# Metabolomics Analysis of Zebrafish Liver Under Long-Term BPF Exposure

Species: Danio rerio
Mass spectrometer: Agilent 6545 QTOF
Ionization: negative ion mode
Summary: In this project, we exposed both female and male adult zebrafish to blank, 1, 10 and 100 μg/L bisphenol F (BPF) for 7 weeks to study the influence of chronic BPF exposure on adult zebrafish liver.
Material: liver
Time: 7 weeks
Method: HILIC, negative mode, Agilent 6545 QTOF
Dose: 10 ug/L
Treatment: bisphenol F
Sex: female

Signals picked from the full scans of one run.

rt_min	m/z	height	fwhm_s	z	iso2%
1.26	604.3	1.1e3	4	-	-
1.26	598.3	1.1e3	4	-	-
1.26	237.1	1.1e3	10	-	-
1.26	606.3	1.0e3	4	-	-
1.26	595.3	7.4e2	4	-	-
1.26	500.3	5.9e2	5	-	-
1.28	556.3	6.6e5	4	1	3
1.28	540.3	4.3e4	4	1	3
1.28	580.3	2.4e4	4	1	-
1.28	452.3	2.0e4	4	1	-
1.28	409.2	1.5e4	4	1	-
1.28	91.0	1.2e4	48	-	-
1.28	989.7	6.5e3	4	-	-
1.28	570.3	4.3e3	5	1	-
1.28	103.0	3.8e3	5	-	-
1.28	554.3	2.2e3	4	-	-
1.28	115.1	2.0e3	5	-	-
1.28	242.1	2.0e3	5	-	-
1.28	571.3	1.7e3	5	-	-
1.28	476.3	1.5e3	4	-	-
1.28	547.3	1.5e3	5	-	-
1.28	564.3	1.5e3	4	-	-
1.28	433.2	7.9e2	4	-	-
1.28	75.0	6.9e2	43	-	-
1.29	514.3	4.2e3	4	-	-
1.29	238.1	1.0e3	5	-	-
1.29	228.0	7.0e2	4	-	-
1.29	134.0	7.0e2	3	-	-
1.29	125.9	6.3e2	13	-	-
1.31	87.0	5.4e2	33	-	-
1.33	184.1	4.9e2	10	-	-
1.33	89.0	4.6e2	11	-	-
1.33	140.1	4.6e2	8	-	-
1.34	169.1	1.4e3	9	-	-
1.34	173.0	6.9e2	8	-	-
1.34	215.1	5.4e2	11	-	-
1.34	214.0	5.0e2	7	-	-
1.36	84.0	1.8e3	17	-	-
1.38	173.0	1.7e3	12	-	-
1.39	705.3	1.6e3	12	1	20
1.41	560.9	5.4e2	24	-	-
1.58	157.1	5.8e2	28	-	-
1.59	194.9	1.3e3	28	-	-
1.59	115.1	7.5e2	16	-	-
1.66	337.9	4.1e3	74	-	-
1.66	339.9	1.5e3	56	-	-
1.66	136.0	6.0e2	9	-	-
1.69	762.5	1.1e3	12	1	-
1.69	894.6	9.0e2	11	1	-
1.69	850.6	8.1e2	11	1	-
1.69	213.1	5.2e2	7	-	-
1.71	866.5	7.5e3	11	1	20
1.71	820.6	2.9e3	12	1	10
1.71	892.6	1.3e3	12	-	-
1.71	101.0	8.3e2	9	-	-
1.71	339.2	6.4e2	28	-	-
1.71	840.5	5.8e2	11	-	-
1.73	293.2	7.6e2	19	-	-
1.73	136.0	6.9e2	7	-	-
1.73	205.9	4.6e2	10	-	-
1.73	890.5	4.6e2	10	1	-
1.74	531.3	3.0e4	8	1	6
1.74	325.2	1.2e3	30	-	-
1.74	134.0	1.1e3	11	-	-
1.74	297.2	6.8e2	24	-	-
1.74	97.0	5.9e2	47	-	-
1.74	198.0	4.8e2	8	-	-
1.74	804.6	4.7e2	9	-	-
1.76	166.1	7.7e3	11	1	5
1.76	116.9	3.2e3	13	1	-
1.76	242.0	2.6e3	9	1	-
1.76	183.0	1.5e3	15	-	-
1.76	790.5	8.8e2	11	-	-
1.76	199.0	6.2e2	11	-	-
1.76	256.2	4.8e2	34	-	-
1.78	249.0	1.2e5	18	1	-
1.78	311.2	1.5e3	30	1	-
1.78	763.6	1.1e3	8	1	-
1.78	258.9	6.2e2	10	-	-
1.78	339.2	6.0e2	5	-	-
1.78	238.1	5.7e2	15	-	-
1.79	114.9	5.3e3	12	-	-
1.79	237.1	2.8e3	4	1	18
1.79	113.0	1.9e3	14	-	-
1.79	101.0	7.2e2	6	-	-
1.79	517.3	5.0e2	6	-	-
1.81	228.0	3.7e3	5	-	-
1.81	238.1	1.5e3	7	-	-
1.81	115.0	8.0e2	6	-	-
1.81	570.3	6.9e2	4	-	-
1.83	582.3	2.4e4	4	1	-
1.83	584.4	1.7e4	4	1	-
1.83	524.3	1.1e4	4	1	-
1.83	580.3	7.1e3	5	-	-
1.83	409.2	6.7e3	5	-	-
1.83	628.3	5.7e3	5	1	14
1.83	566.3	1.8e3	4	-	-
1.83	435.2	1.3e3	4	-	-
1.83	602.3	9.8e2	4	-	-
1.83	568.3	6.0e2	6	-	-
